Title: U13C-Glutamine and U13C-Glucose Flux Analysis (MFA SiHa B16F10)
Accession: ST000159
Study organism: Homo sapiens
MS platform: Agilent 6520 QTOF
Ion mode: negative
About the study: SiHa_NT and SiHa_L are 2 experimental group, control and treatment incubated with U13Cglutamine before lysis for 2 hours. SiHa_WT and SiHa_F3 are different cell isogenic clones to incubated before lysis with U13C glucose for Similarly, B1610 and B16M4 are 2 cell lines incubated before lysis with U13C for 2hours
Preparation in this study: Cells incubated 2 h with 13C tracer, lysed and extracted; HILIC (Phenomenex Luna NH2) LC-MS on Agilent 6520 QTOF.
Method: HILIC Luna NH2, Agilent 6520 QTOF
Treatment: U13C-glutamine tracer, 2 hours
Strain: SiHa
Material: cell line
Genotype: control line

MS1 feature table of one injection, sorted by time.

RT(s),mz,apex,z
433,940.647,1.7e3,-
433,281.246,1.3e3,-
434,319.119,1.2e3,-
434,352.856,1.0e3,-
434,393.143,9.1e2,-
434,354.853,9.0e2,-
436,171.134,1.8e3,-
436,286.099,1.5e3,-
437,939.644,2.6e3,-
437,392.292,1.0e3,-
438,847.598,2.0e3,-
438,239.073,1.9e3,-
438,212.077,1.3e3,-
438,173.091,1.2e3,-
438,218.020,1.1e3,-
439,174.955,1.6e3,-
439,280.025,1.3e3,-
439,148.042,1.2e3,-
440,479.174,1.7e3,-
440,399.099,1.0e3,-
441,809.515,1.8e3,-
441,601.234,1.0e3,-
441,386.813,9.7e2,-
442,272.101,1.5e3,-
442,238.024,9.4e2,-
443,289.060,1.8e3,-
443,345.118,1.4e3,-
443,616.430,1.1e3,-
443,291.098,9.8e2,-
443,968.000,9.6e2,-
444,384.128,1.2e3,-
445,125.005,1.4e3,-
445,782.496,1.2e3,-
445,354.849,9.7e2,-
446,334.135,9.9e2,-
446,156.947,9.8e2,-
446,966.663,9.2e2,-
447,253.016,1.1e3,-
448,193.054,2.8e3,-
448,160.042,2.1e3,-
448,203.071,1.1e3,-
448,388.813,1.1e3,-
449,965.660,1.3e3,-
450,584.167,1.0e3,-
451,136.936,2.6e3,-
451,232.923,1.2e3,-
452,448.305,2.7e3,1
453,822.559,1.1e3,-
453,156.945,9.6e2,-
454,999.921,2.2e3,-
454,158.081,1.7e3,-
454,202.103,1.6e3,-
454,227.200,1.4e3,-
455,982.999,2.0e3,-
455,883.585,1.4e3,-
456,158.084,1.7e3,-
456,382.112,1.2e3,-
457,117.060,1.3e3,-
457,382.116,1.0e3,-
458,785.519,2.0e3,-
458,618.429,1.7e3,-
458,157.085,1.5e3,-
458,209.070,1.0e3,-
459,173.095,1.2e3,-
459,124.107,1.1e3,-
459,565.057,9.8e2,1
461,78.919,1.8e3,-
461,117.056,1.3e3,-
461,563.061,9.7e2,-
461,958.971,9.2e2,-
462,485.081,2.2e3,1
462,292.987,1.3e3,-
462,616.426,1.1e3,-
462,205.158,8.9e2,-
463,80.916,1.9e3,-
463,728.535,1.1e3,-
464,733.485,2.2e3,-
464,171.137,1.2e3,-
465,260.980,1.0e3,-
466,173.100,1.1e3,-
466,171.134,1.1e3,-
466,773.517,1.1e3,-
467,289.057,1.7e3,-
467,239.072,1.1e3,-
467,155.945,1.0e3,-
467,747.504,1.0e3,-
468,182.071,2.8e3,-
468,228.159,1.3e3,-
468,212.078,1.1e3,-
468,384.129,1.0e3,-
468,265.046,9.5e2,-
469,121.028,3.1e3,-
469,120.038,1.5e3,-
469,280.024,1.4e3,-
469,238.025,9.1e2,-
470,772.514,1.8e3,-
470,392.290,1.1e3,-
471,798.526,9.9e2,-
472,746.501,1.9e3,-
472,177.036,1.5e3,-
